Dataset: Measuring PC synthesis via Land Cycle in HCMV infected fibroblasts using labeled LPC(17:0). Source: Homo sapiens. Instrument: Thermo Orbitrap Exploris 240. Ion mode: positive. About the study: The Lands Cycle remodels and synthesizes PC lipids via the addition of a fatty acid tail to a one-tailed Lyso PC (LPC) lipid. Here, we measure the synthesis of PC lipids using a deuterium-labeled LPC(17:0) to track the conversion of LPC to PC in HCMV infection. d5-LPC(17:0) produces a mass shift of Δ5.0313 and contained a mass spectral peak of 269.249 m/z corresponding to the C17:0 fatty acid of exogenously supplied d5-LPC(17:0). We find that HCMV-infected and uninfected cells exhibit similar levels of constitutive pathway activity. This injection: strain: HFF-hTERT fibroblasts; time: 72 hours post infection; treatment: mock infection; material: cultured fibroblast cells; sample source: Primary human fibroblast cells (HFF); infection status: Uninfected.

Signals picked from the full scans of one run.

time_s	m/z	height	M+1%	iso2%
512	826.5704	1.2e5	50	27
512	703.5744	6.8e4	-	-
512	638.6563	5.5e4	-	-
512	749.7137	1.7e5	-	-
512	579.5347	9.5e4	-	-
512	648.6288	6.7e4	-	-
512	652.6239	6.0e4	-	-
513	850.6673	1.3e5	-	-
513	754.6718	1.3e5	-	-
513	808.6210	9.6e4	-	-
513	668.6182	9.1e4	-	-
513	932.6323	6.9e4	-	-
513	521.4395	5.8e4	-	-
513	705.5250	5.4e4	-	-
514	339.2894	4.3e5	29	-
514	595.5295	1.5e5	56	-
514	1186.8166	1.2e5	78	-
514	739.6613	6.6e4	-	-
514	637.5589	6.0e4	-	-
514	682.6345	3.9e5	36	-
514	654.6033	2.3e5	42	-
514	740.6574	2.3e5	55	-
514	850.6315	1.5e5	-	-
514	661.5185	1.2e5	47	-
514	596.5977	1.1e5	60	-
514	685.4988	9.4e4	43	-
514	656.5623	8.2e4	-	-
515	633.4857	1.9e5	48	-
515	1164.8332	1.8e5	76	23
515	632.5825	6.3e4	-	-
515	809.6246	5.6e4	-	-
516	773.7306	2.4e5	63	-
516	733.7181	1.4e5	62	-
516	694.5920	1.0e5	48	-
516	637.5379	7.8e4	-	-
516	851.6713	7.7e4	-	-
516	663.5538	6.4e4	-	-
516	673.6121	6.3e4	-	-
517	826.6319	2.1e5	58	-
517	784.6661	1.2e5	49	-
517	848.6149	8.2e4	54	-
517	822.6812	5.8e4	-	-
517	601.5593	5.1e4	-	-
518	802.5701	9.5e4	49	-
519	758.6062	4.3e5	52	22
519	622.6135	2.5e5	46	-
519	780.5880	2.0e5	48	-
519	590.5873	1.0e5	-	-
519	666.6397	1.2e5	-	-
519	623.5011	7.8e4	-	-
519	608.5983	7.8e4	-	-
519	618.5459	6.5e4	-	-
519	866.7434	6.3e4	-	-
519	891.6650	5.4e4	-	-
519	630.5796	5.3e4	-	-
520	913.8181	5.9e5	66	19
520	794.6866	5.8e5	60	14
520	902.6665	1.9e5	52	-
520	826.6681	1.9e5	46	-
520	830.6632	1.7e5	49	-
520	878.6881	1.7e5	58	-
520	708.6505	1.5e5	51	-
520	782.6506	1.3e5	37	-
520	766.6753	1.1e5	63	-
520	899.8022	9.5e4	78	-
520	742.6921	9.4e4	-	-
520	804.7038	8.1e4	-	-
520	621.5448	8.0e4	-	-
520	877.6898	7.1e4	-	-
520	836.6141	5.7e4	-	-
520	694.6350	5.6e4	-	-
520	659.5013	5.5e4	-	-
521	603.5347	3.8e5	48	-
521	632.6340	1.8e5	44	-
521	896.6439	1.2e5	-	-
521	680.6191	1.1e5	40	-
521	686.5726	8.7e4	52	-
521	967.6387	9.8e4	-	-
521	371.1013	7.2e4	-	-
522	698.2552	6.3e5	65	42
522	724.6724	1.3e5	-	-
522	973.6568	1.2e5	-	-
522	838.1837	1.2e5	-	-
522	853.6539	1.1e5	-	-
522	899.6528	1.1e5	-	-
522	776.6527	1.1e5	58	-
522	615.5794	1.1e5	-	-
522	721.7185	8.3e4	-	-
522	880.6788	7.6e4	74	-
522	743.6959	6.2e4	-	-
522	1041.6453	5.8e4	-	-
522	467.2623	5.7e4	-	-
522	730.6135	4.3e5	55	17
522	656.5963	3.7e5	48	23
522	735.7341	3.4e5	54	18
522	680.7031	2.2e5	49	-
522	600.5559	1.1e5	-	-
522	761.7310	1.1e5	40	-
522	895.6425	1.0e5	-	-
522	427.3271	9.2e4	50	-
